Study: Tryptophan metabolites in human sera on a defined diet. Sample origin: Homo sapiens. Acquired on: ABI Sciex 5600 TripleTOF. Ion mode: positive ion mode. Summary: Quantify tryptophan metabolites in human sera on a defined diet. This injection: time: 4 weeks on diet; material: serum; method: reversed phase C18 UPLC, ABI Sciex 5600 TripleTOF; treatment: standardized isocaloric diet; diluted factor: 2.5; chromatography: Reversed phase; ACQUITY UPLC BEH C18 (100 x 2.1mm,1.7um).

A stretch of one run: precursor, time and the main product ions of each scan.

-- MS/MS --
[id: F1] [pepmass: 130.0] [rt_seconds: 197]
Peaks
130.0|31.5
84.0|38.1
84.0|25.4
77.0|24.3
72.9|7.9
70.9|11.7
56.0|55.2
55.9|100.0

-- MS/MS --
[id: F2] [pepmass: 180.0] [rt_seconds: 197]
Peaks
180.0|100.0
82.0|16.9
77.0|49.0

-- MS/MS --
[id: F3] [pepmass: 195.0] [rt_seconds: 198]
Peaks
165.0|67.3
91.0|100.0
69.0|43.5
65.0|63.4

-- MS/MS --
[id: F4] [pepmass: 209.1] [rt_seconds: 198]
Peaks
165.0|6.4
132.8|100.0
77.0|6.6
72.9|44.8
70.9|6.3

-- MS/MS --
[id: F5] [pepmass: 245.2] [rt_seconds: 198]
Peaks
114.0|100.0
91.0|44.7

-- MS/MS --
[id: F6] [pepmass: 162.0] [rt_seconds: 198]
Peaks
98.9|100.0
82.0|33.1
72.9|31.2
58.9|28.1
57.9|55.7

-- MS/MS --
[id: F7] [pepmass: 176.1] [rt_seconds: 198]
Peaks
129.9|29.0
120.0|14.0
117.9|41.5
111.9|40.4
99.9|89.1
71.9|32.4
55.9|100.0

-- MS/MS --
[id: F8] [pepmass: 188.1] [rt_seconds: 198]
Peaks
144.0|83.9
118.0|84.4
115.0|100.0
101.9|62.7
93.0|45.0
91.0|14.8
89.9|14.7
79.0|27.6
60.9|24.3
56.9|11.7

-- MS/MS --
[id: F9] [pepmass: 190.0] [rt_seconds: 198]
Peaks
148.9|100.0
127.0|46.2
81.0|36.9
72.9|35.0
65.0|33.0
62.9|65.0

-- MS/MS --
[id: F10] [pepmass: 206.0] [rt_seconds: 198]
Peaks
161.9|100.0
147.0|71.5
117.9|21.3
89.9|37.3

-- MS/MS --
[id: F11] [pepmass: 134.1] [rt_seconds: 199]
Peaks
92.9|16.5
77.0|22.5
74.9|100.0
64.9|6.9
57.9|29.3
55.9|19.2

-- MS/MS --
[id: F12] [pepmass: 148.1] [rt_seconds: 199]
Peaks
148.0|96.4
103.0|40.2
102.0|100.0
72.9|67.6
61.9|15.6
55.9|59.2
